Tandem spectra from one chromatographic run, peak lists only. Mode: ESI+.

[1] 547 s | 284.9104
243.892 (100), 108.937 (69), 279.912 (69), 261.929 (67), 244.983 (64), 164.116 (62), 220.865 (62), 261.895 (61), 91.055 (59), 128.964 (59), 215.887 (59), 283.214 (58), 212.869 (56), 228.893 (56), 249.890 (54), 235.902 (53), 260.984 (48), 268.156 (47), 258.891 (46), 258.984 (45), 240.859 (35), 237.134 (33), 116.964 (28), 233.897 (16)

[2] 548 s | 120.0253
99.512 (100), 118.018 (49), 113.073 (33)

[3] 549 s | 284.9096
261.892 (100), 263.892 (66), 256.889 (62), 149.132 (61), 222.866 (61), 231.872 (58), 217.887 (55), 263.237 (53), 148.936 (47), 230.879 (46), 279.911 (46), 215.891 (44), 152.961 (43), 283.260 (43), 126.965 (42), 216.923 (40), 268.101 (37), 202.867 (36), 244.886 (36), 233.897 (32), 232.862 (26)

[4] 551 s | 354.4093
354.409 (100), 352.019 (11), 292.154 (10), 164.921 (9), 334.893 (9), 184.893 (9), 90.979 (9), 190.904 (9), 232.083 (8), 151.056 (8), 242.859 (8), 335.282 (8), 155.031 (7), 319.293 (5)

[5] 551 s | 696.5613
311.335 (100), 309.279 (84), 169.192 (66), 369.369 (64), 175.138 (59), 312.333 (58), 117.092 (57), 190.904 (50), 341.280 (50), 427.408 (50), 155.181 (50), 157.132 (45), 694.486 (42), 693.482 (40), 166.129 (37), 81.031 (37), 189.093 (36), 283.252 (35), 310.280 (35), 215.149 (35), 99.044 (34), 387.390 (34), 639.771 (34), 99.097 (33), 253.288 (33), 127.146 (32), 499.351 (32), 624.382 (32)

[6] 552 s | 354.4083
354.407 (100), 184.888 (15), 242.848 (14), 213.145 (13), 145.000 (12), 107.965 (11), 311.175 (11), 352.840 (10), 216.929 (10), 216.952 (10), 193.188 (9), 151.105 (9), 330.881 (8), 292.893 (7), 252.154 (6), 266.833 (5), 226.950 (5), 305.954 (4)

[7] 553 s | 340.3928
340.392 (100), 196.864 (6), 338.333 (6), 273.716 (5), 299.142 (5), 188.904 (5), 310.905 (5), 136.074 (5), 281.023 (5), 316.146 (4), 338.363 (4), 307.099 (3), 336.780 (3), 317.151 (3), 175.990 (2), 163.078 (2), 297.192 (1)

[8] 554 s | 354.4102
354.410 (100), 283.280 (15), 143.110 (14), 238.919 (12), 336.138 (11), 164.914 (10), 338.325 (9), 341.238 (8), 178.098 (8), 213.136 (7), 331.315 (7), 350.819 (7), 284.825 (5), 178.180 (3)

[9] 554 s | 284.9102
261.896 (100), 80.947 (55), 195.889 (55), 116.964 (52), 144.013 (52), 238.881 (52), 98.961 (51), 207.884 (51), 233.905 (51), 266.262 (50), 215.882 (49), 258.882 (44), 148.960 (42), 206.847 (41), 253.913 (38), 216.920 (36), 251.199 (35), 279.899 (35), 115.962 (34), 252.906 (34), 261.077 (32), 143.034 (30), 240.881 (25), 237.961 (22), 142.883 (17), 142.842 (12), 202.870 (11), 143.003 (9)

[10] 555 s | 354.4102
354.411 (100), 226.954 (17), 352.356 (12), 190.899 (12), 294.140 (11), 184.887 (10), 306.946 (9), 299.101 (9), 216.923 (9), 352.389 (8), 338.219 (8), 224.094 (8), 289.099 (7), 327.257 (7), 161.966 (7), 303.068 (6), 347.077 (5)

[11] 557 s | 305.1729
127.108 (100), 136.074 (71), 281.901 (64), 215.068 (60), 108.988 (55), 113.059 (55), 173.010 (48), 240.829 (45), 203.023 (41), 245.890 (40), 135.967 (40), 148.967 (39), 187.010 (39), 303.148 (36), 174.015 (34), 107.071 (29), 164.914 (27), 262.078 (27), 155.033 (25), 238.916 (15), 90.977 (13), 265.286 (13)

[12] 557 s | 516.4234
190.903 (100), 208.918 (56), 181.045 (52), 180.997 (51), 358.179 (51), 375.965 (51), 300.804 (50), 89.061 (48), 313.304 (48), 230.049 (47), 191.897 (46), 308.844 (45), 477.391 (45), 507.873 (45), 297.104 (43), 363.966 (40), 468.911 (40), 188.910 (39), 158.964 (38), 450.140 (37), 407.246 (35), 233.226 (32), 391.758 (31), 284.828 (30), 400.737 (30), 334.846 (28), 339.185 (27), 513.398 (27)

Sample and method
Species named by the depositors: Homo sapiens
Acquired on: maXis
Method: UPLC-Q-TOF maXis positive mode
Material: personal beauty product
Project: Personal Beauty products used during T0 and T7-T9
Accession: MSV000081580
